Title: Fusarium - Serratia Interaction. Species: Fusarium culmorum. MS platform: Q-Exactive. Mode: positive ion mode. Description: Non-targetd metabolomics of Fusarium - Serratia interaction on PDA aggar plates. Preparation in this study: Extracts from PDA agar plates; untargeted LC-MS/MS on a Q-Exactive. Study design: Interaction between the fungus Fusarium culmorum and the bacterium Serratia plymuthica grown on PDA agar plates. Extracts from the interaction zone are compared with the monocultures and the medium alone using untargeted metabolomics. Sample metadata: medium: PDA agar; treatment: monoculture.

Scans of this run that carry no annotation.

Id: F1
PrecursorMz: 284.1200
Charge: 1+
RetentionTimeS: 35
data:
- [152.057, 28]
- [185.042, 7]
- [194.079, 14]
- [202.098, 9]
- [220.109, 8]
- [222.088, 9]
- [238.120, 12]
- [248.105, 14]
- [266.116, 14]
- [284.116, 100]

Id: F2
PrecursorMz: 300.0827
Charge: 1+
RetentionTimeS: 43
data:
- [118.073, 5]
- [166.211, 4]
- [168.052, 7]
- [184.228, 4]
- [186.046, 4]
- [209.129, 6]
- [235.253, 4]
- [256.079, 17]
- [282.107, 7]
- [300.080, 100]

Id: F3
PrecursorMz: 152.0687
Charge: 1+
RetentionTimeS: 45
data:
- [78.011, 3]
- [88.004, 4]
- [88.023, 3]
- [97.009, 4]
- [124.076, 5]
- [129.021, 3]
- [134.060, 16]
- [152.069, 100]

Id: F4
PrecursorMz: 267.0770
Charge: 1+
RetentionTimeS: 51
data:
- [120.044, 3]
- [122.071, 5]
- [192.910, 3]
- [203.079, 61]
- [210.943, 3]
- [235.071, 23]
- [248.900, 4]
- [267.076, 100]

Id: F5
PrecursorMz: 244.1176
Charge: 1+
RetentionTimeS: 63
data:
- [97.029, 18]
- [100.076, 50]
- [112.076, 29]
- [136.076, 2]
- [164.070, 2]
- [196.097, 24]
- [203.051, 3]
- [208.097, 43]
- [226.108, 43]
- [244.117, 100]

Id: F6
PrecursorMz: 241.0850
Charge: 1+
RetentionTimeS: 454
data:
- [153.030, 16]
- [167.045, 100]
- [181.047, 3]
- [185.056, 4]
- [195.040, 16]
- [199.072, 17]
- [209.056, 15]
- [223.072, 3]

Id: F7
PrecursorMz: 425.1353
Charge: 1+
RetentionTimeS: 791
data:
- [90.977, 27]
- [120.909, 4]
- [145.858, 4]
- [157.029, 4]
- [220.936, 20]
- [225.888, 4]
- [288.923, 9]
- [290.110, 4]
- [401.319, 4]
- [425.134, 100]

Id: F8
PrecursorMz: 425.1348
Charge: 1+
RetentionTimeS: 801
data:
- [90.977, 42]
- [105.115, 6]
- [155.052, 5]
- [220.935, 37]
- [288.920, 30]
- [425.132, 100]

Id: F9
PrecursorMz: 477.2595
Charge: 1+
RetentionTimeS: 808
data:
- [157.101, 40]
- [185.133, 83]
- [213.128, 91]
- [237.128, 46]
- [241.122, 40]
- [263.107, 65]
- [265.122, 100]
- [306.148, 56]
- [334.143, 53]
- [336.159, 48]

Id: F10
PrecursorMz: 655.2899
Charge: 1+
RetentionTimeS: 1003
data:
- [105.993, 5]
- [142.939, 100]
- [151.191, 5]
- [217.008, 4]
- [535.340, 15]
- [655.288, 39]

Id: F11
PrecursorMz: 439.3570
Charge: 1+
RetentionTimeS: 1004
data:
- [95.086, 9]
- [121.101, 11]
- [123.117, 11]
- [239.178, 8]
- [267.211, 10]
- [297.221, 9]
- [393.354, 8]
- [403.337, 8]
- [421.346, 48]
- [439.355, 100]

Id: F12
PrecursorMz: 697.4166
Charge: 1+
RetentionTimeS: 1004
data:
- [123.053, 2]
- [142.939, 19]
- [254.110, 3]
- [433.170, 13]
- [473.478, 2]
- [551.345, 3]
- [569.356, 5]
- [646.980, 3]
- [656.292, 11]
- [697.416, 100]

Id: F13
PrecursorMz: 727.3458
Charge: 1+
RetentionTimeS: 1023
data:
- [120.967, 29]
- [142.939, 100]
- [164.009, 28]
- [203.053, 80]
- [607.402, 23]
- [727.352, 88]

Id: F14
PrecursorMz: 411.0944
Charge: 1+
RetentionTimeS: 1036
data:
- [84.025, 2]
- [95.929, 2]
- [153.055, 44]
- [195.101, 3]
- [391.419, 2]
- [411.094, 100]

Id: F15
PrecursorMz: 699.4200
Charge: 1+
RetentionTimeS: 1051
data:
- [83.970, 4]
- [164.921, 16]
- [303.268, 6]
- [307.090, 6]
- [324.118, 29]
- [398.303, 6]
- [699.419, 100]

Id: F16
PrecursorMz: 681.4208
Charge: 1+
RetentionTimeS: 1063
data:
- [142.939, 43]
- [198.057, 2]
- [529.634, 2]
- [534.365, 3]
- [553.361, 14]
- [602.977, 2]
- [613.279, 4]
- [636.400, 5]
- [640.297, 15]
- [681.420, 100]

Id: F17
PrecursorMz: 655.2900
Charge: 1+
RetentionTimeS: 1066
data:
- [120.839, 4]
- [142.939, 100]
- [151.032, 4]
- [194.974, 4]
- [200.974, 4]
- [227.045, 5]
- [369.183, 6]
- [543.190, 17]
- [614.281, 6]
- [655.289, 62]

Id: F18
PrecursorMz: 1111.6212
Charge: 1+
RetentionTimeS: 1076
data:
- [95.086, 3]
- [109.101, 4]
- [123.117, 7]
- [267.211, 5]
- [309.257, 21]
- [321.258, 4]
- [335.275, 4]
- [419.330, 4]
- [437.341, 13]
- [517.299, 100]

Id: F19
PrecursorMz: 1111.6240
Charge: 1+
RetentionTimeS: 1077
data:
- [95.086, 4]
- [123.117, 5]
- [163.148, 3]
- [267.212, 5]
- [309.257, 19]
- [321.258, 4]
- [335.273, 4]
- [419.331, 4]
- [437.342, 11]
- [517.299, 100]

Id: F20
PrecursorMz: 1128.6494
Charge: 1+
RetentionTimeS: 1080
data:
- [183.118, 7]
- [195.117, 6]
- [267.211, 7]
- [277.196, 7]
- [295.206, 7]
- [393.174, 8]
- [401.319, 12]
- [419.332, 36]
- [437.342, 24]
- [517.299, 100]

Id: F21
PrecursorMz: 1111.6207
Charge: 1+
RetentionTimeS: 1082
data:
- [85.101, 4]
- [95.086, 4]
- [123.117, 7]
- [267.211, 4]
- [309.257, 25]
- [335.273, 4]
- [401.320, 3]
- [419.331, 3]
- [437.342, 14]
- [517.299, 100]

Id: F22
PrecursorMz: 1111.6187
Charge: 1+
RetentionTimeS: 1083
data:
- [85.101, 3]
- [123.117, 5]
- [267.211, 4]
- [275.180, 3]
- [309.257, 22]
- [335.274, 4]
- [401.320, 4]
- [419.331, 4]
- [437.342, 13]
- [517.299, 100]

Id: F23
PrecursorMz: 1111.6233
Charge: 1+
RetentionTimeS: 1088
data:
- [107.086, 4]
- [123.117, 7]
- [183.117, 2]
- [267.210, 6]
- [309.257, 26]
- [335.273, 5]
- [393.173, 4]
- [419.332, 4]
- [437.344, 13]
- [517.298, 100]

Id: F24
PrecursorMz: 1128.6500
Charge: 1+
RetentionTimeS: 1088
data:
- [249.164, 8]
- [267.211, 10]
- [295.204, 11]
- [309.257, 12]
- [375.305, 11]
- [393.173, 12]
- [401.321, 12]
- [419.332, 37]
- [437.343, 25]
- [517.298, 100]

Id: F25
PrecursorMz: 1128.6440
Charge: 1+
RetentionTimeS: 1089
data:
- [95.086, 4]
- [123.117, 7]
- [267.210, 11]
- [295.205, 9]
- [309.257, 8]
- [393.174, 8]
- [401.321, 10]
- [419.332, 34]
- [437.342, 24]
- [517.299, 100]

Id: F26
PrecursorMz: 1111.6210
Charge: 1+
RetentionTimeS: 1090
data:
- [81.070, 4]
- [85.101, 4]
- [123.117, 7]
- [267.211, 4]
- [309.257, 19]
- [321.258, 4]
- [401.321, 3]
- [419.329, 4]
- [437.342, 14]
- [517.299, 100]

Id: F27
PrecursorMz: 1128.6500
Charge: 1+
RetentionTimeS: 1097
data:
- [195.117, 4]
- [251.179, 8]
- [267.211, 14]
- [277.196, 9]
- [295.206, 9]
- [393.173, 10]
- [401.320, 11]
- [419.331, 30]
- [437.343, 24]
- [517.299, 100]

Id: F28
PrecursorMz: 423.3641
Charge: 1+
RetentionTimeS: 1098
data:
- [145.101, 21]
- [157.101, 32]
- [159.117, 26]
- [171.117, 20]
- [183.117, 20]
- [269.226, 20]
- [297.221, 84]
- [309.257, 24]
- [405.352, 49]
- [423.366, 100]

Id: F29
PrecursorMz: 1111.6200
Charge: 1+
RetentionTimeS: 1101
data:
- [81.070, 3]
- [123.117, 3]
- [183.117, 4]
- [195.117, 3]
- [309.258, 28]
- [321.258, 3]
- [335.272, 4]
- [401.320, 3]
- [437.341, 13]
- [517.299, 100]

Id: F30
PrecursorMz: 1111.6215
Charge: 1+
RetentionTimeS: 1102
data:
- [107.085, 3]
- [123.117, 7]
- [267.211, 3]
- [309.258, 23]
- [335.273, 3]
- [393.176, 3]
- [401.321, 3]
- [437.340, 12]
- [517.221, 3]
- [517.298, 100]

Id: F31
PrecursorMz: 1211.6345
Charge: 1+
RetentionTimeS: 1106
data:
- [401.323, 7]
- [419.330, 27]
- [437.341, 8]
- [441.313, 60]
- [459.323, 36]
- [471.473, 4]
- [501.334, 5]
- [519.345, 100]
- [537.354, 13]
- [539.282, 40]

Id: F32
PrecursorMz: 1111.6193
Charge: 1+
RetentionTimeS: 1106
data:
- [95.086, 2]
- [123.117, 5]
- [183.117, 3]
- [267.212, 5]
- [309.257, 22]
- [321.258, 3]
- [385.727, 3]
- [437.340, 13]
- [517.299, 100]
- [716.035, 3]

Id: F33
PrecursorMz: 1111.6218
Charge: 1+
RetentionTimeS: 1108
data:
- [123.117, 5]
- [149.133, 3]
- [200.206, 3]
- [272.184, 3]
- [309.257, 22]
- [401.318, 3]
- [434.183, 4]
- [437.343, 13]
- [517.299, 100]
- [576.016, 3]

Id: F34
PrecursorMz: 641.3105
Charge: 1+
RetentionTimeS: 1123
data:
- [83.049, 3]
- [142.939, 100]
- [256.980, 4]
- [354.020, 4]
- [521.359, 16]
- [559.301, 3]
- [641.307, 31]

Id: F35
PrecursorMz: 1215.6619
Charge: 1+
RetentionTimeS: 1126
data:
- [295.205, 8]
- [443.328, 43]
- [461.339, 21]
- [503.352, 8]
- [521.361, 100]
- [539.371, 21]
- [557.383, 9]

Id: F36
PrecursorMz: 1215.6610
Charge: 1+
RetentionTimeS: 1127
data:
- [270.193, 2]
- [295.206, 9]
- [403.339, 2]
- [425.319, 6]
- [443.329, 53]
- [461.340, 20]
- [503.349, 7]
- [521.360, 100]
- [539.370, 24]
- [557.381, 8]

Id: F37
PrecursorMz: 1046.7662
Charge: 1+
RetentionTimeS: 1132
data:
- [95.086, 4]
- [169.101, 4]
- [183.117, 4]
- [211.148, 4]
- [267.211, 11]
- [313.216, 16]
- [339.232, 5]
- [401.321, 4]
- [419.331, 4]
- [437.342, 100]

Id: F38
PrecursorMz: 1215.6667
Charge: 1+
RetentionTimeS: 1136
data:
- [295.206, 5]
- [310.890, 2]
- [425.318, 3]
- [443.329, 49]
- [461.341, 24]
- [503.349, 3]
- [521.283, 4]
- [521.361, 100]
- [539.372, 21]
- [557.384, 11]

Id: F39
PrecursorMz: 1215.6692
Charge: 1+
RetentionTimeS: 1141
data:
- [271.131, 3]
- [277.198, 3]
- [379.905, 3]
- [438.407, 3]
- [443.328, 56]
- [461.339, 22]
- [503.351, 4]
- [521.360, 100]
- [539.372, 20]
- [557.377, 11]

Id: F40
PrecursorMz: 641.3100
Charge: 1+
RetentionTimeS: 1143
data:
- [142.939, 100]
- [521.359, 12]
- [585.255, 2]
- [641.311, 26]

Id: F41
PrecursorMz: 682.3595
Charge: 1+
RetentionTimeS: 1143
data:
- [142.939, 100]
- [337.023, 6]
- [521.360, 10]
- [525.180, 5]
- [581.237, 10]
- [637.305, 11]
- [641.310, 44]

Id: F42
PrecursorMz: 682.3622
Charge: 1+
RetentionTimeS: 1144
data:
- [142.939, 100]
- [337.024, 11]
- [393.087, 6]
- [521.360, 11]
- [525.179, 12]
- [581.243, 25]
- [637.305, 23]
- [641.310, 47]

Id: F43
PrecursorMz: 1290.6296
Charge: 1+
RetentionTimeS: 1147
data:
- [337.023, 19]
- [469.120, 7]
- [517.478, 4]
- [523.925, 5]
- [525.178, 22]
- [581.242, 58]
- [637.209, 7]
- [637.306, 100]
- [1201.447, 5]
- [1207.913, 6]

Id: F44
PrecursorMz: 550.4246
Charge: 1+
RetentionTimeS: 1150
data:
- [151.123, 9]
- [153.103, 4]
- [224.140, 7]
- [284.161, 10]
- [324.326, 100]
- [434.408, 6]
- [462.406, 7]
- [490.401, 89]
- [522.427, 9]
- [550.425, 19]

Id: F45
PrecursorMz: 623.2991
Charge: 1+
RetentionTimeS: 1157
data:
- [142.939, 100]
- [563.279, 15]
- [623.299, 33]

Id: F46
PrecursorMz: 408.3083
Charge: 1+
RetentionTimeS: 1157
data:
- [81.019, 88]
- [94.026, 41]
- [150.089, 19]
- [164.105, 18]
- [178.120, 18]
- [192.136, 13]
- [236.162, 31]
- [248.162, 14]
- [250.178, 100]
- [266.173, 30]

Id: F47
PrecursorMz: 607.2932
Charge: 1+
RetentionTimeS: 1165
data:
- [90.977, 15]
- [142.939, 100]
- [539.369, 24]
- [557.382, 14]

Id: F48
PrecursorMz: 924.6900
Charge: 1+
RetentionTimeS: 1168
data:
- [81.019, 52]
- [94.026, 31]
- [150.088, 7]
- [180.101, 7]
- [192.136, 8]
- [220.166, 9]
- [236.163, 57]
- [250.178, 100]
- [266.173, 14]
- [537.797, 8]

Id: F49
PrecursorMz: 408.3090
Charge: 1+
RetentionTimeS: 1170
data:
- [81.019, 100]
- [94.026, 42]
- [150.089, 23]
- [164.105, 23]
- [178.120, 24]
- [192.136, 15]
- [206.152, 18]
- [236.163, 31]
- [250.178, 99]
- [266.173, 16]

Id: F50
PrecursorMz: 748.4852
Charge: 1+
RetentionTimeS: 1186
data:
- [124.938, 15]
- [167.980, 29]
- [185.991, 4]
- [226.021, 4]
- [301.211, 5]
- [427.222, 16]
- [449.207, 5]
- [492.246, 6]
- [705.443, 4]
- [748.487, 100]

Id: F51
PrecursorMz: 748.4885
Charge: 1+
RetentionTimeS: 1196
data:
- [124.938, 14]
- [167.980, 38]
- [185.990, 14]
- [301.212, 5]
- [415.227, 9]
- [427.223, 15]
- [449.205, 6]
- [465.350, 6]
- [492.246, 12]
- [748.486, 100]

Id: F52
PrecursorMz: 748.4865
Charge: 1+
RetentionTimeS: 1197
data:
- [124.937, 16]
- [167.980, 34]
- [185.990, 12]
- [301.211, 4]
- [313.211, 4]
- [427.220, 12]
- [449.202, 9]
- [465.348, 10]
- [492.245, 10]
- [748.485, 100]

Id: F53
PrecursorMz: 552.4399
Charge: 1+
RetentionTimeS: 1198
data:
- [95.086, 4]
- [123.081, 4]
- [141.091, 13]
- [269.148, 4]
- [286.176, 4]
- [324.326, 100]
- [395.401, 19]
- [421.330, 4]
- [422.411, 3]
- [552.439, 56]

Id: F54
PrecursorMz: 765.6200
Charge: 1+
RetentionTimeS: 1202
data:
- [119.022, 3]
- [175.123, 48]
- [187.025, 2]
- [187.124, 4]
- [307.266, 2]
- [312.323, 3]
- [313.273, 8]
- [453.348, 13]
- [640.686, 3]
- [765.614, 100]

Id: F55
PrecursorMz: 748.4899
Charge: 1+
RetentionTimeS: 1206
data:
- [124.938, 14]
- [167.980, 31]
- [176.992, 3]
- [185.990, 8]
- [301.209, 4]
- [415.221, 8]
- [427.224, 14]
- [449.202, 8]
- [492.245, 7]
- [748.486, 100]

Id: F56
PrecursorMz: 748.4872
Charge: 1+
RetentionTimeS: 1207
data:
- [124.937, 15]
- [167.980, 40]
- [185.991, 13]
- [415.219, 4]
- [427.220, 11]
- [437.202, 3]
- [449.201, 11]
- [492.244, 10]
- [705.438, 3]
- [748.485, 100]

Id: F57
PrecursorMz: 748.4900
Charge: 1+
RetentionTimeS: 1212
data:
- [124.937, 9]
- [167.980, 27]
- [176.992, 3]
- [185.990, 10]
- [301.211, 6]
- [415.221, 6]
- [427.222, 12]
- [449.204, 4]
- [492.244, 7]
- [748.498, 100]

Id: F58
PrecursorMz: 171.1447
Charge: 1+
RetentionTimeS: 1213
data:
- [83.086, 20]
- [89.071, 100]
- [130.159, 4]

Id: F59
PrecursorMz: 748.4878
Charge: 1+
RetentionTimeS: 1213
data:
- [124.938, 11]
- [167.980, 30]
- [176.992, 8]
- [185.990, 11]
- [301.210, 8]
- [415.223, 7]
- [427.223, 13]
- [449.201, 3]
- [492.245, 8]
- [748.488, 100]

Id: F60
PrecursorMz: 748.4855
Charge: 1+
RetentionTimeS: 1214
data:
- [81.070, 3]
- [124.938, 14]
- [167.980, 39]
- [185.990, 3]
- [301.211, 3]
- [427.221, 14]
- [437.204, 3]
- [492.242, 10]
- [711.528, 3]
- [748.486, 100]
